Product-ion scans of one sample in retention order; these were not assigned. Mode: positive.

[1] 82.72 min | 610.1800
> 592.670 | 2
> 591.664 | 8
> 489.057 | 2
> 418.996 | 8
> 415.037 | 10
> 400.985 | 9
> 373.080 | 2
> 355.070 | 100
> 353.397 | 5
> 352.394 | 4
> 344.976 | 5
> 299.062 | 22
> 297.335 | 5
> 296.331 | 5
> 285.010 | 27
> 281.051 | 10
> 266.999 | 2
> 239.095 | 18
> 225.043 | 2
> 221.084 | 23
> 167.055 | 6
> 149.045 | 15

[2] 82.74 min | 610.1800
> 593.321 | 6
> 592.678 | 4
> 591.758 | 11
> 577.261 | 5
> 550.487 | 2
> 549.662 | 1
> 489.210 | 2
> 415.241 | 1
> 371.164 | 6
> 356.198 | 2
> 355.130 | 100
> 281.078 | 5
> 267.013 | 2
> 221.059 | 4

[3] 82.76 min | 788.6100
> 771.845 | 11
> 770.885 | 17
> 770.177 | 4
> 745.797 | 3
> 745.014 | 2
> 731.656 | 2
> 729.708 | 4
> 728.818 | 6
> 728.124 | 2
> 711.794 | 2
> 704.496 | 2
> 703.460 | 3
> 694.922 | 2
> 606.333 | 2
> 603.660 | 32
> 601.664 | 2
> 552.749 | 3
> 532.470 | 2
> 506.528 | 3
> 186.180 | 2
> 184.913 | 3
> 183.991 | 100

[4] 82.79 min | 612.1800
> 420.993 | 13
> 417.034 | 12
> 402.984 | 14
> 357.067 | 100
> 356.071 | 42
> 355.070 | 68
> 301.060 | 16
> 300.062 | 8
> 299.062 | 22
> 287.007 | 19
> 286.010 | 11
> 285.010 | 22
> 283.049 | 7
> 281.052 | 10
> 241.092 | 9
> 240.096 | 6
> 239.095 | 19
> 223.080 | 12
> 222.085 | 8
> 221.084 | 26
> 167.056 | 9
> 149.045 | 24

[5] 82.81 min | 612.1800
> 603.713 | 2
> 595.511 | 12
> 594.651 | 18
> 593.728 | 8
> 579.207 | 9
> 568.293 | 3
> 554.591 | 3
> 553.918 | 4
> 552.437 | 8
> 551.720 | 2
> 550.977 | 3
> 538.694 | 2
> 537.152 | 3
> 527.346 | 5
> 373.233 | 7
> 357.143 | 100
> 356.132 | 35
> 355.164 | 53
> 283.127 | 5
> 281.153 | 4
> 267.111 | 3
> 221.213 | 3

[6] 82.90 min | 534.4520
> 493.886 | 11
> 492.882 | 47
> 475.876 | 23
> 474.873 | 100
> 433.870 | 15
> 431.856 | 10
> 416.861 | 10
> 415.861 | 38
> 360.830 | 8
> 347.923 | 19
> 345.396 | 6
> 323.991 | 6
> 322.916 | 16
> 320.919 | 10
> 317.909 | 9
> 306.920 | 13
> 304.903 | 7
> 300.910 | 10
> 288.908 | 17
> 270.908 | 6
> 122.964 | 7
> 110.905 | 6

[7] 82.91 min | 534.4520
> 525.865 | 11
> 517.500 | 31
> 516.485 | 100
> 506.326 | 11
> 492.444 | 11
> 490.150 | 10
> 489.140 | 8
> 481.528 | 8
> 476.229 | 15
> 475.170 | 18
> 474.325 | 50
> 473.177 | 9
> 460.493 | 8
> 459.383 | 10
> 455.401 | 9
> 449.432 | 10
> 430.307 | 8
> 419.475 | 7
> 417.277 | 10
> 416.015 | 21
> 391.415 | 9
> 296.358 | 9

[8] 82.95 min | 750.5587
> 741.718 | 6
> 733.652 | 22
> 732.633 | 53
> 715.935 | 4
> 714.788 | 9
> 707.646 | 100
> 706.637 | 9
> 705.941 | 5
> 691.632 | 5
> 690.792 | 7
> 669.303 | 4
> 665.501 | 8
> 663.599 | 7
> 652.678 | 20
> 626.721 | 16
> 618.466 | 4
> 609.706 | 13
> 516.493 | 4
> 467.808 | 3
> 390.302 | 15
> 386.846 | 14
> 361.437 | 4

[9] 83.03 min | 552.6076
> 535.606 | 86
> 534.635 | 100
> 496.309 | 26
> 492.362 | 17
> 467.352 | 7
> 419.972 | 7
> 313.308 | 12
> 297.348 | 13
> 296.338 | 58

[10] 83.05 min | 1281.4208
> 1263.745 | 65
> 1246.325 | 35
> 1245.131 | 60
> 1238.495 | 77
> 1226.459 | 100
> 1223.828 | 55
> 1223.054 | 42
> 1221.961 | 82
> 1221.237 | 75
> 1194.823 | 35
> 1132.110 | 92
> 1121.829 | 36
> 1103.698 | 97
> 1093.430 | 40
> 1081.344 | 32
> 1079.661 | 42
> 1070.108 | 32
> 1040.309 | 27
> 1027.824 | 70
> 947.194 | 31
> 871.885 | 43
> 675.518 | 43

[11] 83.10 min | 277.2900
> 260.297 | 2
> 259.214 | 13
> 250.243 | 1
> 249.215 | 1
> 235.179 | 6
> 234.226 | 1
> 231.178 | 2
> 221.170 | 3
> 219.194 | 1
> 217.142 | 5
> 215.229 | 1
> 203.082 | 6
> 151.150 | 2
> 146.839 | 3
> 146.112 | 100
> 132.129 | 30

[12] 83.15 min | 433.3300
> 399.027 | 1
> 326.349 | 1
> 322.918 | 4
> 320.921 | 4
> 255.146 | 1
> 212.948 | 4
> 210.950 | 26
> 208.953 | 21
> 177.790 | 1
> 154.121 | 1
> 149.024 | 5
> 137.134 | 1
> 137.057 | 2
> 136.169 | 1
> 133.087 | 1
> 98.984 | 100

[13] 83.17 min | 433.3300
> 416.397 | 30
> 415.361 | 60
> 397.413 | 6
> 389.376 | 6
> 375.384 | 12
> 373.246 | 28
> 359.293 | 6
> 345.163 | 9
> 322.984 | 77
> 322.170 | 8
> 321.019 | 100
> 320.348 | 9
> 319.054 | 12
> 307.358 | 9
> 293.227 | 17
> 289.247 | 32
> 275.319 | 40
> 210.987 | 10
> 209.115 | 6
> 149.153 | 8
> 141.167 | 23
> 127.049 | 28

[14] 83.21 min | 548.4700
> 532.150 | 31
> 531.295 | 100
> 530.477 | 97
> 517.423 | 10
> 513.577 | 12
> 512.593 | 15
> 506.393 | 15
> 505.305 | 9
> 504.413 | 11
> 503.478 | 11
> 491.470 | 14
> 490.540 | 26
> 489.298 | 27
> 488.190 | 42
> 475.541 | 67
> 471.369 | 11
> 463.100 | 19
> 460.742 | 9
> 458.557 | 10
> 432.479 | 10
> 419.384 | 9
> 418.282 | 17

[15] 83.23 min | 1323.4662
> 1305.648 | 74
> 1304.758 | 51
> 1288.768 | 51
> 1287.818 | 35
> 1269.421 | 56
> 1263.263 | 100
> 1248.254 | 21
> 1238.465 | 64
> 1237.576 | 54
> 1235.742 | 37
> 1162.248 | 52
> 1135.226 | 50
> 1110.446 | 30
> 1108.225 | 60
> 1104.590 | 78
> 1035.808 | 36
> 1009.254 | 22
> 958.810 | 19
> 725.752 | 19
> 722.551 | 34
> 656.450 | 20
> 517.815 | 33

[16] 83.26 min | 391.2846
> 374.433 | 1
> 373.340 | 4
> 331.287 | 2
> 307.195 | 1
> 279.185 | 100
> 277.846 | 2
> 261.051 | 19
> 167.098 | 16
> 150.043 | 2
> 149.042 | 81
> 113.124 | 31

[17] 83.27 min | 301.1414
> 284.246 | 10
> 283.261 | 100
> 273.333 | 7
> 267.216 | 6
> 266.334 | 6
> 265.330 | 7
> 259.206 | 8
> 257.181 | 7
> 255.266 | 7
> 245.142 | 29
> 244.279 | 7
> 241.195 | 61
> 240.301 | 37
> 227.134 | 8
> 217.260 | 8
> 216.100 | 7
> 213.166 | 11
> 179.912 | 10
> 157.893 | 8
> 115.125 | 10
> 85.057 | 11
> 72.098 | 6

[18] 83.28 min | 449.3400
> 433.125 | 9
> 432.310 | 15
> 431.340 | 100
> 421.359 | 6
> 413.476 | 8
> 408.374 | 8
> 407.249 | 13
> 406.094 | 7
> 403.363 | 6
> 391.295 | 14
> 390.175 | 7
> 389.222 | 32
> 364.260 | 7
> 347.263 | 7
> 309.308 | 13
> 308.257 | 9
> 291.224 | 42
> 290.227 | 28
> 289.265 | 10
> 142.172 | 25
> 141.179 | 15
> 99.047 | 8

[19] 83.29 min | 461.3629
> 444.304 | 15
> 443.416 | 66
> 425.376 | 7
> 417.195 | 7
> 405.330 | 6
> 403.149 | 8
> 402.163 | 6
> 401.156 | 29
> 387.280 | 10
> 377.283 | 8
> 373.264 | 10
> 361.297 | 6
> 343.127 | 7
> 321.284 | 35
> 307.196 | 35
> 303.250 | 60
> 302.318 | 8
> 289.155 | 100
> 269.248 | 10
> 155.192 | 33
> 141.155 | 47
> 99.082 | 37

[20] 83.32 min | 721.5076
> 712.799 | 14
> 705.660 | 17
> 704.711 | 39
> 703.741 | 100
> 702.732 | 19
> 686.929 | 12
> 685.860 | 17
> 678.645 | 12
> 663.688 | 18
> 662.699 | 16
> 661.672 | 35
> 660.875 | 40
> 658.768 | 14
> 647.564 | 14
> 636.119 | 29
> 621.680 | 13
> 606.850 | 16
> 597.646 | 15
> 595.538 | 52
> 592.444 | 12
> 575.618 | 16
> 184.151 | 21

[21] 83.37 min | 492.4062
> 475.404 | 61
> 474.379 | 99
> 457.405 | 10
> 451.302 | 6
> 449.319 | 10
> 448.396 | 9
> 447.402 | 100
> 435.242 | 13
> 433.357 | 31
> 432.491 | 41
> 429.215 | 6
> 420.741 | 13
> 419.480 | 8
> 417.244 | 7
> 407.239 | 9
> 406.333 | 7
> 405.478 | 12
> 404.334 | 7
> 392.711 | 9
> 388.228 | 6
> 374.350 | 13
> 269.212 | 6

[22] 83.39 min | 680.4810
> 672.697 | 7
> 663.641 | 46
> 662.597 | 100
> 635.620 | 7
> 632.601 | 7
> 624.481 | 31
> 623.294 | 11
> 622.442 | 19
> 621.172 | 14
> 620.368 | 36
> 619.417 | 18
> 606.546 | 9
> 603.729 | 9
> 596.260 | 23
> 595.251 | 14
> 593.768 | 10
> 578.738 | 11
> 559.302 | 9
> 549.481 | 9
> 533.782 | 8
> 506.347 | 7
> 413.943 | 9

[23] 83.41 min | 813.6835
> 796.811 | 10
> 795.791 | 40
> 790.757 | 5
> 777.907 | 3
> 769.860 | 3
> 755.729 | 6
> 754.757 | 10
> 753.779 | 13
> 752.107 | 5
> 728.543 | 15
> 726.585 | 6
> 725.658 | 2
> 721.782 | 2
> 715.781 | 4
> 643.818 | 3
> 628.971 | 3
> 611.833 | 3
> 606.600 | 5
> 475.518 | 2
> 208.005 | 9
> 185.143 | 3
> 184.021 | 100

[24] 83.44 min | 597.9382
> 581.588 | 45
> 580.536 | 100
> 579.526 | 60
> 567.317 | 8
> 566.390 | 10
> 563.531 | 8
> 562.449 | 25
> 556.447 | 8
> 553.409 | 9
> 549.378 | 8
> 540.445 | 20
> 539.434 | 10
> 538.305 | 56
> 537.454 | 26
> 522.422 | 16
> 513.342 | 33
> 510.596 | 12
> 466.398 | 8
> 437.268 | 8
> 371.405 | 9
> 365.423 | 9
> 339.393 | 8

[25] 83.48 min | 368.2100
> 351.323 | 25
> 350.229 | 87
> 340.342 | 6
> 336.383 | 7
> 333.256 | 5
> 326.407 | 8
> 325.270 | 13
> 324.223 | 8
> 316.964 | 6
> 310.333 | 15
> 309.199 | 11
> 308.349 | 23
> 307.696 | 8
> 298.349 | 6
> 285.207 | 8
> 283.273 | 13
> 280.340 | 6
> 238.238 | 5
> 225.191 | 5
> 200.177 | 5
> 132.903 | 5
> 132.124 | 100

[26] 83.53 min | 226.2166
> 210.048 | 3
> 209.172 | 18
> 208.238 | 27
> 191.135 | 2
> 185.115 | 2
> 184.093 | 8
> 183.111 | 2
> 180.231 | 2
> 169.146 | 4
> 168.045 | 15
> 167.126 | 100
> 166.112 | 54
> 155.144 | 2
> 154.170 | 3
> 150.132 | 22
> 141.154 | 13
> 138.170 | 2
> 136.957 | 1
> 127.110 | 1
> 112.147 | 2
> 100.054 | 16
> 86.072 | 27

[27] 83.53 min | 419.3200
> 419.314 | 5
> 378.849 | 5
> 360.839 | 100
> 359.832 | 3
> 335.831 | 3
> 313.935 | 1
> 307.808 | 1
> 306.224 | 1
> 271.113 | 2
> 264.766 | 1
> 261.973 | 1
> 149.023 | 25
> 123.042 | 2
> 117.070 | 21
> 106.895 | 1
> 91.054 | 2

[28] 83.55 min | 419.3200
> 410.923 | 10
> 402.260 | 9
> 401.289 | 48
> 375.227 | 6
> 374.168 | 6
> 363.119 | 5
> 361.243 | 11
> 360.274 | 5
> 359.234 | 28
> 345.014 | 8
> 333.149 | 5
> 307.264 | 5
> 297.113 | 25
> 293.234 | 36
> 289.128 | 7
> 275.136 | 100
> 221.026 | 14
> 219.083 | 5
> 193.137 | 5
> 148.945 | 22
> 127.056 | 54
> 117.064 | 5

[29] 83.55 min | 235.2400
> 217.195 | 3
> 217.158 | 1
> 207.081 | 4
> 193.120 | 1
> 193.021 | 15
> 179.107 | 3
> 175.986 | 1
> 175.113 | 2
> 156.999 | 2
> 147.118 | 1
> 132.963 | 2
> 132.138 | 2
> 118.123 | 100
> 109.102 | 1
> 105.034 | 4
> 95.086 | 1

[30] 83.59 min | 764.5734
> 755.584 | 8
> 747.662 | 52
> 746.644 | 100
> 729.821 | 10
> 721.740 | 8
> 720.720 | 8
> 707.551 | 10
> 706.807 | 14
> 705.922 | 9
> 704.618 | 30
> 679.590 | 48
> 677.995 | 10
> 676.272 | 12
> 675.520 | 8
> 666.773 | 8
> 640.891 | 16
> 621.240 | 8
> 589.125 | 7
> 579.917 | 13
> 571.821 | 8
> 478.446 | 7
> 184.141 | 9

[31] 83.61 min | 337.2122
> 320.234 | 18
> 319.312 | 100
> 309.760 | 5
> 302.186 | 5
> 301.341 | 21
> 295.259 | 14
> 294.310 | 6
> 293.289 | 7
> 279.268 | 20
> 277.276 | 26
> 273.304 | 6
> 265.294 | 6
> 261.287 | 6
> 252.235 | 5
> 249.281 | 11
> 237.295 | 10
> 226.204 | 6
> 217.060 | 7
> 193.149 | 5
> 191.136 | 8
> 179.051 | 6
> 123.085 | 5

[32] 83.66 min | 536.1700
> 503.108 | 7
> 477.872 | 4
> 476.871 | 48
> 451.863 | 7
> 434.861 | 4
> 417.857 | 25
> 415.037 | 53
> 359.029 | 17
> 358.844 | 5
> 344.977 | 13
> 341.018 | 7
> 322.915 | 4
> 320.919 | 9
> 302.909 | 4
> 299.062 | 100
> 297.082 | 3
> 281.051 | 50
> 239.095 | 6
> 223.063 | 9
> 221.085 | 7
> 167.056 | 13
> 149.045 | 38

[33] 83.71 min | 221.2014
> 204.119 | 13
> 203.108 | 100
> 191.178 | 4
> 185.224 | 3
> 179.140 | 20
> 178.123 | 5
> 177.112 | 6
> 172.155 | 3
> 164.177 | 7
> 163.160 | 6
> 161.091 | 21
> 153.147 | 4
> 149.118 | 7
> 148.100 | 3
> 146.102 | 5
> 143.160 | 2
> 137.173 | 6
> 125.095 | 2
> 113.116 | 3
> 109.127 | 10
> 104.083 | 2
> 99.054 | 4

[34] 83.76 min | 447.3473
> 431.194 | 9
> 430.185 | 1
> 429.298 | 3
> 387.266 | 3
> 307.163 | 28
> 290.025 | 3
> 289.167 | 100
> 288.354 | 10
> 148.995 | 6
> 141.965 | 2
> 141.103 | 71
> 99.106 | 15

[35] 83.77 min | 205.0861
> 200.074 | 8
> 177.187 | 10
> 166.068 | 3
> 164.121 | 12
> 163.180 | 12
> 158.996 | 2
> 149.084 | 100
> 147.006 | 15
> 130.855 | 3
> 112.108 | 2
> 107.045 | 4

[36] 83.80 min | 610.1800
> 592.668 | 2
> 591.664 | 9
> 489.057 | 2
> 418.996 | 11
> 415.036 | 11
> 400.985 | 11
> 373.083 | 2
> 355.070 | 100
> 353.398 | 6
> 352.394 | 5
> 344.977 | 6
> 299.062 | 26
> 297.335 | 5
> 296.331 | 7
> 285.010 | 37
> 281.051 | 14
> 266.999 | 3
> 239.095 | 20
> 225.044 | 4
> 221.084 | 26
> 167.056 | 7
> 149.045 | 19

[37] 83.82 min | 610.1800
> 592.909 | 11
> 591.735 | 6
> 577.191 | 6
> 550.032 | 2
> 371.093 | 4
> 355.956 | 2
> 355.081 | 100
> 281.105 | 5
> 267.143 | 1
> 221.126 | 4

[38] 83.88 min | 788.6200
> 771.758 | 19
> 770.881 | 28
> 769.951 | 7
> 752.763 | 3
> 750.029 | 2
> 745.702 | 2
> 729.674 | 4
> 728.593 | 8
> 727.485 | 3
> 703.601 | 8
> 697.197 | 2
> 640.954 | 2
> 603.645 | 36
> 599.855 | 2
> 573.326 | 2
> 552.856 | 3
> 524.593 | 3
> 506.426 | 2
> 303.172 | 2
> 186.124 | 2
> 185.134 | 7
> 184.050 | 100

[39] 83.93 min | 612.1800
> 420.994 | 27
> 402.983 | 30
> 357.068 | 93
> 356.070 | 38
> 355.070 | 62
> 346.973 | 17
> 301.059 | 37
> 300.063 | 20
> 299.062 | 56
> 287.007 | 84
> 286.010 | 45
> 285.010 | 100
> 283.048 | 18
> 281.051 | 26
> 241.093 | 21
> 240.095 | 14
> 239.095 | 38
> 223.081 | 26
> 221.085 | 55
> 167.055 | 25
> 151.042 | 14
> 149.045 | 69

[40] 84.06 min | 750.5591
> 733.815 | 10
> 732.602 | 52
> 720.740 | 6
> 715.857 | 7
> 708.594 | 8
> 707.596 | 100
> 692.589 | 7
> 690.629 | 22
> 688.276 | 7
> 676.582 | 6
> 665.344 | 11
> 663.645 | 7
> 652.722 | 18
> 649.199 | 6
> 627.921 | 7
> 626.658 | 36
> 609.689 | 8
> 587.707 | 10
> 412.423 | 10
> 390.360 | 15
> 364.192 | 8
> 361.328 | 6

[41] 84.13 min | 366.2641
> 349.305 | 37
> 348.290 | 100
> 331.319 | 13
> 325.180 | 9
> 324.238 | 23
> 323.309 | 7
> 322.267 | 19
> 321.186 | 5
> 308.215 | 14
> 307.245 | 13
> 306.123 | 38
> 305.138 | 5
> 282.280 | 5
> 281.158 | 8
> 279.243 | 11
> 266.325 | 8
> 263.115 | 6
> 258.958 | 5
> 248.182 | 5
> 239.166 | 8
> 175.211 | 5
> 164.105 | 5

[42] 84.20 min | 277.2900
> 260.199 | 2
> 259.185 | 14
> 249.267 | 1
> 235.213 | 3
> 233.123 | 1
> 231.154 | 1
> 221.280 | 4
> 217.183 | 1
> 203.149 | 3
> 201.222 | 1
> 187.161 | 1
> 175.165 | 1
> 151.161 | 2
> 149.045 | 2
> 146.141 | 100
> 132.994 | 1
> 132.098 | 27

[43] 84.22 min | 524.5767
> 515.928 | 27
> 508.345 | 11
> 507.494 | 82
> 506.532 | 100
> 505.874 | 9
> 494.794 | 8
> 490.510 | 7
> 489.417 | 8
> 482.183 | 7
> 480.985 | 12
> 479.976 | 20
> 467.300 | 7
> 466.402 | 22
> 465.329 | 18
> 464.429 | 31
> 463.556 | 6
> 449.128 | 9
> 439.403 | 12
> 436.502 | 12
> 419.118 | 9
> 296.346 | 10
> 268.254 | 14

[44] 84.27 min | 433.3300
> 375.660 | 1
> 322.917 | 4
> 320.920 | 4
> 212.946 | 3
> 210.950 | 28
> 208.953 | 22
> 154.120 | 1
> 149.023 | 4
> 98.984 | 100

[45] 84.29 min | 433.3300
> 424.692 | 12
> 416.326 | 35
> 415.311 | 46
> 397.261 | 7
> 389.141 | 7
> 375.162 | 8
> 373.006 | 25
> 357.239 | 6
> 345.083 | 10
> 322.926 | 77
> 321.959 | 9
> 320.914 | 100
> 319.042 | 10
> 307.198 | 9
> 293.255 | 18
> 289.141 | 71
> 275.024 | 45
> 210.948 | 8
> 149.009 | 9
> 141.052 | 33
> 127.152 | 27
> 85.105 | 17

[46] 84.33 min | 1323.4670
> 1305.549 | 75
> 1300.947 | 69
> 1294.053 | 45
> 1293.090 | 100
> 1287.375 | 21
> 1280.090 | 24
> 1277.573 | 18
> 1275.406 | 17
> 1265.917 | 24
> 1264.117 | 67
> 1243.579 | 33
> 1238.568 | 26
> 1169.591 | 23
> 1165.603 | 18
> 1088.578 | 41
> 1060.654 | 19
> 1022.234 | 19
> 1021.153 | 20
> 991.483 | 26
> 983.817 | 30
> 948.271 | 32
> 682.879 | 25

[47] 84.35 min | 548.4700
> 539.690 | 14
> 531.552 | 77
> 530.479 | 100
> 529.725 | 15
> 520.532 | 9
> 513.534 | 10
> 512.383 | 7
> 505.105 | 8
> 490.254 | 16
> 489.185 | 15
> 488.186 | 37
> 475.490 | 29
> 464.134 | 7
> 463.138 | 11
> 461.353 | 11
> 460.329 | 7
> 419.454 | 8
> 418.305 | 6
> 405.109 | 7
> 377.390 | 6
> 362.190 | 8
> 264.290 | 8

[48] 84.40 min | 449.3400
> 433.125 | 15
> 432.311 | 16
> 431.366 | 100
> 413.293 | 16
> 407.192 | 13
> 406.263 | 7
> 403.308 | 8
> 391.304 | 21
> 389.165 | 34
> 345.023 | 8
> 335.330 | 7
> 316.929 | 7
> 309.272 | 17
> 308.316 | 16
> 307.347 | 8
> 291.151 | 39
> 290.170 | 40
> 289.232 | 21
> 195.145 | 9
> 143.147 | 7
> 142.141 | 19
> 141.158 | 35

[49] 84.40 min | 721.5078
> 674.064 | 4
> 628.398 | 5
> 575.323 | 4
> 541.481 | 5
> 469.193 | 9
> 417.709 | 5
> 414.883 | 5
> 311.691 | 5
> 260.998 | 6
> 252.778 | 5
> 185.077 | 11
> 184.073 | 100
> 141.953 | 4

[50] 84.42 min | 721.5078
> 705.580 | 10
> 704.802 | 20
> 703.765 | 100
> 703.060 | 37
> 685.662 | 16
> 678.405 | 21
> 677.445 | 9
> 664.535 | 8
> 663.604 | 17
> 662.360 | 12
> 661.320 | 57
> 658.214 | 9
> 637.458 | 8
> 636.107 | 19
> 633.751 | 15
> 606.727 | 18
> 601.611 | 8
> 598.401 | 8
> 597.647 | 9
> 595.462 | 27
> 469.409 | 9
> 184.118 | 9

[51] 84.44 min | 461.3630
> 444.334 | 23
> 443.352 | 49
> 442.733 | 8
> 417.361 | 7
> 405.331 | 9
> 403.185 | 18
> 402.089 | 13
> 401.159 | 16
> 387.171 | 7
> 377.018 | 7
> 375.903 | 11
> 321.246 | 33
> 307.180 | 40
> 303.070 | 100
> 289.169 | 95
> 269.130 | 6
> 255.185 | 8
> 155.090 | 47
> 149.145 | 6
> 141.088 | 63
> 99.046 | 27
> 85.102 | 30

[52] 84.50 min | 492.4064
> 486.721 | 4
> 483.956 | 8
> 475.383 | 31
> 474.435 | 82
> 457.459 | 10
> 450.429 | 17
> 449.393 | 10
> 448.301 | 13
> 447.510 | 100
> 446.768 | 8
> 435.039 | 6
> 434.321 | 17
> 433.213 | 7
> 432.139 | 36
> 419.343 | 8
> 418.280 | 6
> 408.126 | 5
> 407.185 | 9
> 405.340 | 4
> 391.246 | 5
> 387.408 | 6
> 366.365 | 4

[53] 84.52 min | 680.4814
> 672.341 | 6
> 671.725 | 8
> 664.412 | 6
> 663.515 | 68
> 662.547 | 100
> 645.810 | 11
> 644.746 | 14
> 639.673 | 7
> 637.273 | 6
> 624.536 | 28
> 622.504 | 18
> 621.274 | 9
> 620.252 | 26
> 608.550 | 12
> 604.448 | 14
> 596.324 | 8
> 595.409 | 18
> 593.688 | 16
> 592.526 | 10
> 582.849 | 7
> 533.415 | 8
> 505.225 | 8

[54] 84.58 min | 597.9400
> 582.161 | 9
> 581.476 | 66
> 580.422 | 100
> 579.459 | 44
> 555.749 | 10
> 554.408 | 21
> 553.404 | 10
> 540.291 | 16
> 539.456 | 26
> 538.231 | 61
> 537.543 | 20
> 523.431 | 13
> 513.432 | 10
> 512.517 | 8
> 509.474 | 10
> 493.390 | 8
> 478.370 | 8
> 451.272 | 9
> 448.277 | 9
> 407.365 | 9
> 371.261 | 9
> 295.250 | 8

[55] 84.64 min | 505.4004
> 496.948 | 40
> 496.318 | 6
> 489.091 | 9
> 488.388 | 14
> 487.454 | 100
> 475.214 | 6
> 463.202 | 9
> 461.357 | 8
> 449.403 | 9
> 447.250 | 23
> 446.217 | 15
> 445.201 | 35
> 428.228 | 7
> 420.032 | 21
> 418.431 | 8
> 417.249 | 16
> 403.366 | 5
> 389.441 | 6
> 384.357 | 5
> 375.407 | 9
> 343.198 | 8
> 281.058 | 9

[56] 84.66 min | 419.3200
> 416.312 | 1
> 378.847 | 3
> 377.840 | 2
> 360.839 | 100
> 359.830 | 5
> 344.062 | 1
> 335.831 | 3
> 311.936 | 1
> 271.116 | 2
> 261.243 | 2
> 197.080 | 2
> 182.876 | 1
> 149.023 | 25
> 137.057 | 2
> 123.042 | 2
> 117.070 | 20
> 106.896 | 1
> 91.054 | 1

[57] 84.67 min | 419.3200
> 402.356 | 11
> 401.376 | 52
> 383.371 | 4
> 377.236 | 5
> 363.211 | 5
> 361.212 | 13
> 360.006 | 6
> 359.182 | 22
> 345.151 | 9
> 297.213 | 21
> 293.177 | 35
> 289.176 | 4
> 275.113 | 100
> 261.081 | 4
> 220.964 | 9
> 193.134 | 4
> 167.043 | 4
> 149.040 | 22
> 140.129 | 5
> 127.044 | 48
> 117.089 | 6
> 85.109 | 16

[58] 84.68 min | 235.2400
> 217.196 | 3
> 217.159 | 1
> 207.080 | 3
> 193.021 | 16
> 179.106 | 2
> 175.985 | 2
> 157.000 | 3
> 133.101 | 1
> 132.964 | 2
> 132.138 | 2
> 123.117 | 1
> 118.123 | 100
> 105.034 | 4
> 95.086 | 1

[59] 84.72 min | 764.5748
> 756.203 | 29
> 750.157 | 17
> 747.696 | 42
> 746.694 | 100
> 729.773 | 16
> 728.772 | 41
> 721.582 | 18
> 705.742 | 38
> 704.622 | 62
> 680.288 | 24
> 679.469 | 67
> 663.677 | 32
> 640.647 | 32
> 634.606 | 15
> 623.619 | 33
> 605.668 | 17
> 589.453 | 19
> 535.372 | 15
> 490.507 | 18
> 464.436 | 17
> 313.133 | 16
> 283.264 | 21

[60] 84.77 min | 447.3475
> 431.175 | 4
> 430.306 | 2
> 429.336 | 3
> 387.353 | 2
> 307.183 | 32
> 289.063 | 100
> 287.082 | 2
> 149.000 | 6
> 141.058 | 64
> 99.069 | 14
> 85.077 | 16

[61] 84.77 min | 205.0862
> 196.809 | 58
> 177.092 | 74
> 135.116 | 100
> 121.101 | 90
> 107.867 | 72

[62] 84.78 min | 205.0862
> 202.059 | 2
> 187.237 | 17
> 182.019 | 3
> 178.096 | 3
> 177.169 | 5
> 175.175 | 3
> 163.113 | 26
> 161.145 | 7
> 160.129 | 11
> 149.025 | 100
> 146.961 | 18
> 145.136 | 4
> 144.069 | 3
> 123.097 | 8
> 120.114 | 2

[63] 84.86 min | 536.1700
> 503.107 | 9
> 477.874 | 2
> 476.871 | 56
> 451.863 | 6
> 434.859 | 5
> 433.851 | 4
> 417.858 | 25
> 415.037 | 54
> 359.029 | 16
> 358.844 | 5
> 344.977 | 13
> 341.017 | 7
> 322.916 | 5
> 320.920 | 10
> 302.909 | 4
> 299.062 | 100
> 281.052 | 53
> 239.095 | 8
> 223.064 | 10
> 221.084 | 9
> 167.056 | 15
> 149.045 | 40

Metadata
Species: Homo sapiens
Mass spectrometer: LTQ Orbitrap Velos
Sample: treatment: icMERS-CoV infection; method: lipidomics, positive mode, LC-MS/MS, LTQ Orbitrap Velos; time: 12 h; extract: MPLEx chloroform/methanol, lipid phase; material: primary human airway epithelial cells
Data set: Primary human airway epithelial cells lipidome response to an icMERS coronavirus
